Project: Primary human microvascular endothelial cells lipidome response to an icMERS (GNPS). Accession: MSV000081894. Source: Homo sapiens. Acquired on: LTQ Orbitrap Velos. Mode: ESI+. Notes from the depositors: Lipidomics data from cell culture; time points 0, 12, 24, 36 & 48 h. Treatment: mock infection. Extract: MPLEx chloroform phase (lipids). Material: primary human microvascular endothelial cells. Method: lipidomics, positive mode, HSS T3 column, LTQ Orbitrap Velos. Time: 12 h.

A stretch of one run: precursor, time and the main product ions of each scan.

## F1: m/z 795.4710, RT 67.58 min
(184.0472) 8
(339.9492) 17
(403.3868) 43
(421.3777) 100
(654.5803) 14
(738.6679) 10
(739.6022) 24
(776.8222) 15
(777.7603) 38
(778.4683) 26

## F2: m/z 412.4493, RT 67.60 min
(282.3148) 65
(284.3304) 30
(300.3252) 100
(412.4503) 15

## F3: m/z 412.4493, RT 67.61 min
(283.3472) 50
(284.3398) 35
(300.3345) 100

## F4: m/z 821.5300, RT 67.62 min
(322.1016) 32
(324.0176) 23
(445.4932) 89
(446.5096) 49
(447.5495) 100
(464.5403) 83
(765.8779) 19
(802.8630) 42
(803.8989) 80
(804.6409) 62

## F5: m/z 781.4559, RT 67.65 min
(339.9938) 16
(389.4034) 44
(392.3861) 4
(407.3716) 100
(640.6674) 4
(725.6515) 25
(746.7491) 6
(762.8179) 17
(763.7802) 43
(764.5090) 24

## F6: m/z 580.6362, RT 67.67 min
(268.3329) 15
(296.3369) 18
(314.3605) 27
(357.4338) 6
(519.6644) 21
(545.6377) 8
(552.6647) 8
(561.6895) 14
(562.7372) 100
(563.7004) 37

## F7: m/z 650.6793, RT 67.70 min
(295.3610) 12
(323.4009) 13
(324.3735) 9
(351.4214) 9
(382.4178) 8
(566.7092) 19
(604.7541) 13
(618.7025) 35
(632.7483) 100
(633.7235) 31

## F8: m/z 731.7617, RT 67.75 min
(193.1275) 16
(311.2922) 34
(312.2694) 29
(671.6711) 8
(675.6941) 7
(685.7678) 9
(695.7470) 33
(713.0880) 11
(713.7661) 100
(714.6457) 25

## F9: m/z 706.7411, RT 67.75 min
(184.0728) 100
(688.6973) 5

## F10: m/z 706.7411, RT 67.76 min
(184.0185) 19
(643.7211) 4
(646.6921) 4
(648.7144) 9
(660.7347) 4
(670.7886) 10
(671.7081) 7
(688.7506) 100
(689.7021) 59

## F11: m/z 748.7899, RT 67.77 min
(184.0607) 37
(364.2599) 18
(385.2444) 7
(607.7131) 7
(692.7206) 7
(701.8579) 16
(712.8261) 7
(713.7774) 17
(730.8165) 85
(731.8126) 100

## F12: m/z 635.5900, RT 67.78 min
(249.3065) 9
(267.2577) 38
(295.3001) 31
(323.1883) 9
(522.7160) 18
(579.7075) 8
(607.7894) 8
(616.7268) 9
(617.7274) 100
(618.6808) 24
